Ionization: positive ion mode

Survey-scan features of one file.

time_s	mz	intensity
998	490.438	9.1e0
999	603.551	5.3e1
999	565.548	4.7e1
999	584.612	2.3e1
999	509.482	2.1e1
999	689.672	2.1e1
999	653.693	2.0e1
999	569.475	1.9e1
999	355.279	1.6e1
999	327.247	1.6e1
1000	600.541	3.7e1
1000	553.564	3.0e1
1000	537.520	2.7e1
1000	494.456	2.3e1
1000	441.367	1.6e1
1000	640.584	2.9e1
1000	663.473	2.6e1
1000	498.502	2.0e1
1000	473.355	1.7e1
1000	760.767	1.2e1
1001	492.452	1.6e1
1001	464.423	1.0e1
1001	674.657	4.1e1
1001	668.652	4.1e1
1001	445.319	3.0e1
1001	570.468	2.8e1
1001	555.582	2.2e1
1002	524.524	5.2e1
1002	550.541	4.9e1
1002	399.312	2.7e1
1002	552.548	5.7e1
1002	783.583	5.5e1
1002	562.527	5.0e1
1002	385.293	2.9e1
1002	645.616	2.8e1
1002	532.496	2.2e1
1002	734.778	1.1e1
1003	182.189	4.8e1
1003	602.555	4.4e1
1003	526.527	4.1e1
1003	685.656	1.8e1
1003	541.450	1.7e1
1003	480.464	1.4e1
1003	686.659	4.4e1
1003	556.580	3.0e1
1003	506.464	2.9e1
1003	612.553	2.9e1
1003	639.660	2.4e1
1003	494.472	2.1e1
1003	597.603	2.0e1
1003	541.554	1.9e1
1004	579.559	5.0e1
1004	609.619	5.0e1
1004	658.623	5.0e1
1004	688.675	4.2e1
1004	643.593	3.2e1
1004	496.491	2.9e1
1004	217.106	2.7e1
1004	525.524	2.5e1
1004	500.522	1.2e1
1004	662.662	5.0e1
1004	146.983	4.3e1
1004	534.501	3.7e1
1004	763.524	2.5e1
1004	504.447	1.4e1
1005	567.569	5.1e1
1005	587.536	3.9e1
1005	635.639	3.5e1
1005	716.693	2.7e1
1005	699.585	1.4e1
1005	650.664	5.2e1
1005	540.556	4.9e1
1005	603.568	4.2e1
1005	341.265	2.5e1
1005	710.658	2.2e1
1005	542.570	1.8e1
1006	357.264	4.5e1
1006	631.588	4.0e1
1006	675.654	2.4e1
1006	511.481	2.1e1
1006	676.669	5.4e1
1006	656.618	4.4e1
1006	530.476	2.0e1
1006	475.397	1.6e1
1007	338.348	5.0e1
1007	670.646	2.8e1
1007	716.684	2.8e1
1007	570.473	2.4e1
1007	630.592	5.3e1
1007	633.604	4.3e1
1007	621.607	4.2e1
1007	609.600	3.9e1
1007	645.604	3.3e1
1007	558.502	2.3e1
1007	705.681	1.8e1
1007	136.027	1.7e1
1008	357.271	4.6e1
1008	401.290	4.1e1
1008	617.568	3.8e1
1008	700.657	3.5e1
1008	587.520	3.2e1
1008	677.657	2.9e1
1008	585.532	2.9e1
1008	625.660	2.8e1
1008	518.470	2.4e1
1008	520.480	4.3e1
1008	392.300	3.4e1
1008	399.313	2.8e1
1008	728.693	1.9e1
1009	644.607	4.6e1
1009	642.598	3.7e1
1009	415.296	3.1e1
1009	528.558	2.4e1
1009	273.168	2.3e1
1009	533.365	2.0e1
1009	678.686	4.3e1
1009	637.649	3.8e1
1009	170.098	1.2e1
1010	605.581	5.3e1
1010	652.655	5.1e1
1010	575.527	3.2e1
1010	521.489	2.6e1
1010	685.634	2.2e1
1010	355.283	1.6e1
1010	429.231	1.0e1
1010	541.133	5.8e1
1010	338.341	3.9e1
1010	406.328	3.9e1
1010	684.622	2.8e1
1010	689.677	2.7e1
1010	698.652	2.6e1
1010	543.466	1.9e1
1010	708.515	1.5e1
1011	623.626	4.4e1
1011	589.540	3.4e1
1011	313.243	3.0e1
1011	547.498	2.5e1
1011	512.411	1.2e1
1011	470.467	1.1e1
1011	593.588	4.9e1
1011	649.647	3.9e1
1011	550.193	3.7e1
1011	679.679	3.3e1
1011	569.594	2.7e1
1011	763.512	1.6e1
1012	541.123	5.3e1
1012	672.637	4.2e1
1012	556.583	3.9e1
1012	539.165	3.5e1
1012	508.484	3.5e1
1012	677.672	3.2e1
1012	572.526	3.1e1
1012	669.628	2.4e1
1012	709.516	1.7e1
1012	660.650	5.6e1
1012	526.545	3.8e1
1012	691.646	2.8e1
1012	557.460	2.2e1
1012	505.449	1.9e1
1012	557.109	1.6e1
1012	577.414	1.4e1
1013	630.597	5.8e1
1013	607.600	5.7e1
1013	415.297	3.0e1
1013	532.482	2.8e1
1013	703.688	2.8e1
1013	664.668	5.6e1
1013	644.613	5.1e1
1013	567.569	4.0e1
1013	651.662	3.5e1
1013	655.581	2.8e1
1013	718.723	2.4e1
1013	714.704	2.4e1
1013	621.436	1.8e1
1013	136.021	1.5e1
1014	688.670	3.8e1
1014	560.524	3.4e1
1014	675.650	3.4e1
1014	443.340	3.2e1
1014	657.601	3.2e1
1014	542.471	2.1e1
1014	555.460	1.6e1
1014	522.508	3.8e1
1014	600.545	3.7e1
1014	149.028	3.0e1
1014	545.477	2.9e1
1014	585.617	1.8e1
1014	542.566	1.7e1
1014	760.766	1.0e1
1015	674.660	5.8e1
1015	406.337	4.6e1
1015	615.557	4.5e1
1015	385.295	4.1e1
1015	623.630	3.5e1
1015	129.988	2.3e1
1015	380.340	2.2e1
1015	548.520	4.9e1
1015	217.110	3.1e1
1015	710.647	2.2e1
1015	436.352	1.9e1
1016	617.573	5.1e1
1016	661.638	3.7e1
1016	445.316	3.1e1
1016	537.170	1.9e1
1016	498.407	1.4e1
1016	124.092	1.4e1
1016	696.664	2.8e1
1016	732.756	2.4e1
1016	102.091	2.4e1
1016	463.398	1.4e1
1017	567.563	4.4e1
1017	649.652	3.9e1
1017	102.129	3.5e1
1017	399.303	3.1e1
1017	712.662	2.5e1
1017	547.507	2.5e1
1017	544.481	1.8e1
1017	105.958	9.9e0
1017	616.582	5.5e1
1017	678.677	4.8e1
1017	563.532	3.6e1
1017	653.607	3.1e1
1017	720.713	2.6e1
1018	602.576	5.1e1
1018	674.647	5.1e1
1018	682.667	2.7e1
1018	528.421	2.4e1
1018	576.555	5.8e1
1018	647.628	5.2e1
1018	704.703	3.4e1
1018	654.606	3.3e1
1018	570.583	2.7e1
1018	639.552	2.5e1
1018	584.483	1.9e1
1018	518.470	1.7e1
1019	561.518	3.9e1
1019	539.533	3.1e1
1019	673.637	2.6e1
1019	520.485	3.6e1
1020	712.654	2.4e1
1021	193.161	4.5e1
1021	124.089	8.1e0
1021	697.658	4.2e1
1021	211.172	3.8e1
1021	573.507	3.5e1
1021	619.451	2.3e1
1022	633.612	5.7e1
1022	649.660	5.0e1
1022	656.614	4.3e1
1022	728.685	3.1e1
1022	518.461	2.1e1
1022	384.347	1.8e1
1022	480.461	1.5e1
1022	352.322	1.5e1
1022	690.697	4.8e1
1022	510.512	4.7e1
1022	615.571	4.2e1
1022	507.458	3.5e1
1022	523.498	3.4e1
1023	534.499	5.2e1
1023	401.293	4.2e1
1023	547.496	3.6e1
1023	699.609	2.4e1
1023	746.735	2.2e1
1023	742.695	2.1e1
1023	420.339	1.5e1
1023	752.547	1.3e1
1023	551.534	4.9e1
1023	692.707	4.8e1
1023	718.717	4.1e1
1023	528.561	2.2e1
1023	555.452	2.2e1
1023	756.735	1.9e1
1024	649.646	5.7e1
1024	524.515	5.2e1
1024	600.535	4.6e1
1024	512.516	4.2e1
1024	656.606	4.1e1
1024	429.320	4.0e1
1024	643.602	3.6e1
1024	273.170	2.8e1
1024	415.298	2.5e1
1024	526.428	2.5e1
1024	600.544	5.3e1
1024	642.587	5.1e1
1024	522.497	4.7e1
1024	546.505	4.4e1
1024	572.514	4.2e1
1024	663.664	4.2e1
1024	671.635	3.6e1
1024	521.486	3.2e1
1024	506.471	2.9e1
1024	558.499	2.8e1
1024	336.318	2.0e1
1024	105.957	1.2e1
1025	577.547	5.7e1
1025	526.537	4.9e1
1025	587.544	3.4e1
1025	103.959	2.6e1
1025	473.352	2.4e1
1025	481.446	2.2e1
1025	500.518	2.0e1
1025	380.335	1.9e1
1025	645.611	5.1e1
1025	670.618	4.0e1
1025	613.555	3.5e1
1025	557.477	2.9e1
1025	685.624	2.6e1
1025	479.451	1.5e1
1025	486.513	1.2e1
1025	439.409	1.2e1
1026	615.563	4.9e1
1026	182.189	4.9e1
1026	399.316	4.2e1
1026	537.516	3.9e1
1026	734.752	2.7e1
1026	492.463	2.6e1
1026	478.438	2.1e1
1026	450.412	1.9e1
1026	601.543	4.5e1
1026	443.333	4.1e1
1026	687.665	3.1e1
1026	772.748	2.5e1
1026	484.479	2.1e1
1027	661.647	4.7e1
1027	657.602	3.9e1
1027	720.718	3.8e1
1027	545.485	3.0e1
1027	498.501	2.9e1
1027	715.686	2.8e1
1027	673.653	2.6e1
1027	740.707	2.6e1
1027	577.556	5.4e1
1027	635.632	5.1e1
1027	355.283	3.0e1
1027	429.327	2.9e1
1027	265.962	2.5e1
1027	611.527	1.9e1
1028	631.598	5.5e1
1028	560.522	4.6e1
1028	706.706	4.4e1
1028	721.593	4.2e1
1028	714.671	4.2e1
1028	102.091	1.8e1
1028	674.646	5.8e1
1028	647.628	5.3e1
1028	698.660	3.9e1
1028	585.510	3.3e1
1029	563.532	5.0e1
1029	551.529	4.8e1
1029	512.511	4.2e1
1029	535.503	4.2e1
1029	401.294	4.1e1
1029	556.582	3.4e1
1029	542.574	2.6e1
1029	440.354	2.1e1
1029	261.137	1.4e1
1029	680.689	5.2e1
1029	357.267	5.1e1
1029	419.316	4.9e1
1029	559.498	3.4e1
1029	494.463	3.0e1
1029	217.103	2.3e1
1029	102.094	2.0e1
1029	380.334	1.5e1
1030	635.638	5.6e1
1030	737.542	5.4e1
1030	718.702	4.8e1
1030	558.505	3.4e1
1030	273.170	3.1e1
1030	745.539	1.4e1
1030	583.603	4.1e1
1030	735.533	2.0e1
1031	617.578	5.6e1
1031	845.653	2.8e1
1031	671.627	2.7e1
1031	335.281	1.3e1
1031	575.535	5.1e1
1031	419.323	4.8e1
1031	313.236	2.8e1
1031	103.957	2.6e1
1031	703.561	2.6e1
1031	528.553	2.2e1
1032	628.567	5.1e1
1032	569.580	3.3e1
1032	217.110	2.7e1
1032	421.337	2.5e1
1032	705.539	2.4e1
1032	454.386	1.2e1
1033	577.546	5.3e1
1033	844.642	2.9e1
1033	705.703	2.7e1
1033	723.658	2.4e1
1033	226.954	2.0e1
1033	691.536	2.0e1
1033	607.610	5.4e1
1033	702.676	4.4e1
1033	507.471	2.5e1
1033	102.087	2.3e1
1033	555.450	1.7e1
